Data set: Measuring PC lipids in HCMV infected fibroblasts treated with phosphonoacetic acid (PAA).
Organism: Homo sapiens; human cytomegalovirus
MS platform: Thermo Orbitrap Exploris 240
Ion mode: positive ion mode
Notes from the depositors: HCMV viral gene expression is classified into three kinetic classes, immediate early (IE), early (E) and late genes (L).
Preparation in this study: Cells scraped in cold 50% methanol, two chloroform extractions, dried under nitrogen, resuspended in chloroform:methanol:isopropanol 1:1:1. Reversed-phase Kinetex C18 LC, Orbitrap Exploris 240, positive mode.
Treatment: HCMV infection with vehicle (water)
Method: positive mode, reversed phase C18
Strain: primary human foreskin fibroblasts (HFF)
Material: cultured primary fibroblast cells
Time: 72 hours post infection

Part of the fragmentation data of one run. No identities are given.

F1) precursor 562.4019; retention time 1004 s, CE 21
m/z (Th)	height (%)
88.112	100
273.966	14
291.973	20
319.666	16
325.765	16
352.694	15
423.414	14
562.404	30

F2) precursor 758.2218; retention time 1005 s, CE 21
m/z (Th)	height (%)
149.045	11
221.084	7
225.043	8
239.094	3
281.051	13
299.062	28
341.018	7
355.069	11
359.028	14
415.036	13
429.088	14
440.806	3
503.108	9
751.813	3
758.221	100

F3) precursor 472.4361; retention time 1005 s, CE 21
m/z (Th)	height (%)
54.003	41
55.370	51
86.551	43
88.527	51
94.709	47
102.128	100
111.546	45
115.320	48
152.221	49
152.725	45
308.601	48
318.839	48

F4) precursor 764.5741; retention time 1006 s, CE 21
m/z (Th)	height (%)
102.128	100
764.574	37

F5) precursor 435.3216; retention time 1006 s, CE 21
m/z (Th)	height (%)
161.833	26
182.937	23
199.030	26
435.325	100

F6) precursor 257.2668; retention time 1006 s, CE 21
m/z (Th)	height (%)
60.066	1
80.014	1
101.865	1
178.873	1
184.949	1
195.012	2
196.005	2
257.267	100

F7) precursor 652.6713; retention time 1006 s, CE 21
m/z (Th)	height (%)
69.879	6
82.024	7
88.112	100
247.740	7
395.269	8
501.011	8
565.565	11
652.670	40

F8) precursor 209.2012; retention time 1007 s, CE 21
m/z (Th)	height (%)
149.023	4
167.034	1
209.201	100

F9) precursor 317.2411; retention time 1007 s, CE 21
m/z (Th)	height (%)
102.128	100
126.116	7
132.984	8
145.831	7
204.215	8

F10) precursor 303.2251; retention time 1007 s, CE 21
m/z (Th)	height (%)
69.062	7
88.112	20
102.128	100
108.937	8

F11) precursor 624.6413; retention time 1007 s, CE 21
m/z (Th)	height (%)
88.112	100
89.115	26
90.044	22
222.084	19
317.225	17
324.172	18
369.117	19
369.222	18
436.069	20
513.256	58
538.536	32
550.219	19

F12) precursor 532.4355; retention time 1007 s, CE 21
m/z (Th)	height (%)
72.904	23
97.005	23
142.123	100
187.043	23

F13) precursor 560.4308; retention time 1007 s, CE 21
m/z (Th)	height (%)
64.978	50
87.964	39
141.016	40
158.964	55
170.154	100
246.303	41
257.739	46
306.917	46
355.087	53
445.430	43
513.216	38

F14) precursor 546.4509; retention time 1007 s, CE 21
m/z (Th)	height (%)
63.968	35
101.067	33
135.820	35
156.138	100
311.940	34
443.511	42

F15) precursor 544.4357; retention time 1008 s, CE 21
m/z (Th)	height (%)
71.974	74
73.001	73
140.951	87
146.996	93
173.028	85
227.084	100
231.928	76
304.907	84
517.329	85

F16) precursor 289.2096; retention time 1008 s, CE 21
m/z (Th)	height (%)
52.493	10
88.112	100
94.769	9
106.184	11
136.375	8
145.605	8
202.090	13
264.304	10
266.447	9

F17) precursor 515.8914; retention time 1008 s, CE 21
m/z (Th)	height (%)
102.128	100
107.967	78
117.133	35
174.025	41
254.840	38
323.935	36
434.244	37
489.104	38

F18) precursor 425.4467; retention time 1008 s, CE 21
m/z (Th)	height (%)
52.362	97
74.645	75
84.822	90
110.636	100
145.005	95
158.964	87
202.342	86

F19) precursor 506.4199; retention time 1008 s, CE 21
m/z (Th)	height (%)
58.909	67
102.128	82
113.100	62
116.107	100
117.065	58
206.907	63
240.730	59
307.826	61

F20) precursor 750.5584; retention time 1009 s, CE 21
m/z (Th)	height (%)
88.112	100
750.558	53

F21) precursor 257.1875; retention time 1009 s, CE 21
m/z (Th)	height (%)
145.127	1
164.199	1
175.149	1
195.013	3
196.005	1
201.058	1
220.189	1
257.188	100

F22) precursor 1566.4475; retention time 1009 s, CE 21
m/z (Th)	height (%)
173.838	59
180.932	72
202.090	100
253.171	60
303.704	61
313.637	57
332.468	74
870.961	61

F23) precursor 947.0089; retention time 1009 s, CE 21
m/z (Th)	height (%)
188.123	71
285.337	85
453.107	73
477.947	81
941.690	100

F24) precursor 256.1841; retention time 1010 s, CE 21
m/z (Th)	height (%)
125.107	1
194.009	4
256.184	100

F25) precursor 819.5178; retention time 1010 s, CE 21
m/z (Th)	height (%)
113.923	58
123.996	62
156.175	100
198.223	62
208.107	58
213.027	60
254.097	55
421.209	52
576.117	75

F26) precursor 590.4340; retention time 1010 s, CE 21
m/z (Th)	height (%)
76.043	13
102.128	100
169.866	16
213.155	14
332.054	13
410.683	13
419.269	14
590.430	20

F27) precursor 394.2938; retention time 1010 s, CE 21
m/z (Th)	height (%)
60.081	31
82.022	32
119.114	30
150.027	61
160.080	32
163.025	32
209.118	100
221.821	30
228.005	28
394.298	66

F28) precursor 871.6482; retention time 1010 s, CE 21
m/z (Th)	height (%)
171.792	14
209.201	100
217.813	10
305.037	12
578.507	11
589.867	10

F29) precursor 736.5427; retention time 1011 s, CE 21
m/z (Th)	height (%)
85.032	3
112.142	3
128.929	3
150.040	3
185.058	3
270.136	3
371.995	3
470.851	3
495.266	3
551.327	9
607.391	17
663.454	10
666.354	3
736.543	100

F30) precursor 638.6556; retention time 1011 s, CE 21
m/z (Th)	height (%)
102.128	100
190.228	11
261.035	11
282.297	12
283.204	12
538.540	14
566.572	19
